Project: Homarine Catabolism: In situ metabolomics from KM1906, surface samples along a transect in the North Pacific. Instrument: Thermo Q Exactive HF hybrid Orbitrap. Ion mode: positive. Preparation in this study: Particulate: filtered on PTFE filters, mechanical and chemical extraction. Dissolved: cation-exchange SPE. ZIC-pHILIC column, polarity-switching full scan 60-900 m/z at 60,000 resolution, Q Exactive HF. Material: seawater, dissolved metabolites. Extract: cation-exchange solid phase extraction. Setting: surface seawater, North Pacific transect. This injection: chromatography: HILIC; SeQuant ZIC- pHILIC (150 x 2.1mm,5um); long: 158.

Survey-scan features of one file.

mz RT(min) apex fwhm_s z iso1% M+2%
230.140 1.81 7.9e4 118 - - -
196.118 1.81 6.7e4 6 - - -
135.097 1.81 6.3e4 6 - - -
286.157 1.81 5.8e4 10 - - -
182.118 1.81 4.9e4 24 - - -
186.149 1.81 4.2e4 27 - - -
232.155 1.81 3.7e4 16 - - -
286.202 1.81 3.2e4 25 - - -
198.128 1.81 3.1e4 49 - - -
110.072 1.81 2.1e4 7 - - -
113.079 1.81 2.0e4 7 - - -
367.332 1.83 9.3e4 8 1 29 -
274.201 1.83 7.2e4 9 - - -
117.091 1.83 6.8e4 11 - - -
141.091 1.83 6.4e4 12 - - -
154.123 1.83 4.7e4 23 - - -
217.191 1.83 3.9e4 7 - - -
166.123 1.83 3.6e4 31 - - -
318.239 1.83 3.5e4 12 - - -
268.155 1.83 3.4e4 24 - - -
224.150 1.83 2.3e4 11 - - -
709.517 1.83 2.3e4 7 - - -
680.481 1.83 2.2e4 10 - - -
136.076 1.84 6.8e4 8 - - -
300.169 1.84 6.5e4 8 - - -
179.092 1.84 4.1e4 5 - - -
396.917 1.84 3.6e4 53 - - -
242.223 1.84 3.1e4 9 - - -
165.102 1.84 3.0e4 28 - - -
196.133 1.84 2.3e4 12 - - -
194.139 1.84 1.9e4 7 - - -
152.128 1.86 8.2e4 6 - - -
139.112 1.86 5.9e4 21 - - -
229.191 1.86 5.5e4 8 - - -
121.102 1.86 4.4e4 28 - - -
324.167 1.86 3.9e4 10 - - -
159.113 1.86 3.7e4 7 - - -
331.215 1.86 3.7e4 7 - - -
223.154 1.86 3.5e4 14 - - -
158.097 1.86 3.3e4 20 - - -
286.054 1.86 2.8e4 7 - - -
182.045 1.86 2.6e4 5 - - -
184.818 1.86 2.3e4 6 - - -
305.174 1.86 2.1e4 8 - - -
438.380 1.86 2.1e4 25 - - -
348.249 1.88 9.0e4 10 - - -
135.097 1.88 8.8e4 9 - - -
182.139 1.88 8.4e4 5 - - -
314.181 1.88 7.9e4 9 - - -
162.092 1.88 6.6e4 13 - - -
302.185 1.88 6.3e4 11 - - -
139.076 1.88 5.9e4 9 - - -
226.144 1.88 4.4e4 17 - - -
133.084 1.88 4.1e4 12 - - -
151.087 1.88 2.7e4 7 - - -
127.076 1.88 2.6e4 19 - - -
86.085 1.88 2.1e4 8 - - -
179.118 1.88 1.9e4 8 - - -
128.107 1.89 7.8e4 28 - - -
327.202 1.89 5.8e4 9 - - -
222.092 1.89 4.3e4 19 - - -
299.162 1.89 3.0e4 14 - - -
284.175 1.89 2.2e4 7 - - -
144.081 1.91 4.4e4 11 - - -
303.190 1.91 3.2e4 7 - - -
301.178 1.91 3.0e4 11 - - -
137.108 1.91 2.6e4 20 - - -
218.212 1.91 2.1e4 9 - - -
182.060 1.92 8.0e4 10 - - -
125.037 1.92 5.1e4 5 - - -
298.157 1.92 5.0e4 15 - - -
156.081 1.92 4.4e4 11 - - -
343.215 1.92 4.0e4 12 - - -
158.060 1.92 3.9e4 8 - - -
228.160 1.92 3.5e4 24 - - -
157.123 1.92 2.5e4 9 - - -
262.165 1.92 2.4e4 13 - - -
197.129 1.92 2.0e4 6 - - -
121.029 1.94 7.1e4 9 - - -
125.060 1.94 6.4e4 7 - - -
152.107 1.94 5.1e4 21 - - -
196.155 1.94 4.8e4 6 - - -
240.066 1.94 3.9e4 9 - - -
183.169 1.94 3.0e4 54 - - -
253.128 1.94 3.0e4 8 - - -
112.051 1.94 2.3e4 20 - - -
229.155 1.94 2.1e4 12 - - -
358.234 1.94 2.1e4 19 - - -
179.128 1.96 7.7e4 8 - - -
270.155 1.96 6.4e4 7 - - -
125.096 1.96 4.9e4 14 - - -
187.144 1.96 3.7e4 15 - - -
285.147 1.96 2.7e4 12 - - -
75.094 1.96 2.1e4 8 - - -
154.086 1.97 7.1e4 9 - - -
130.065 1.97 6.0e4 9 - - -
192.160 1.97 5.1e4 7 - - -
235.118 1.97 4.1e4 6 - - -
220.097 1.97 3.7e4 7 - - -
238.087 1.97 3.3e4 10 - - -
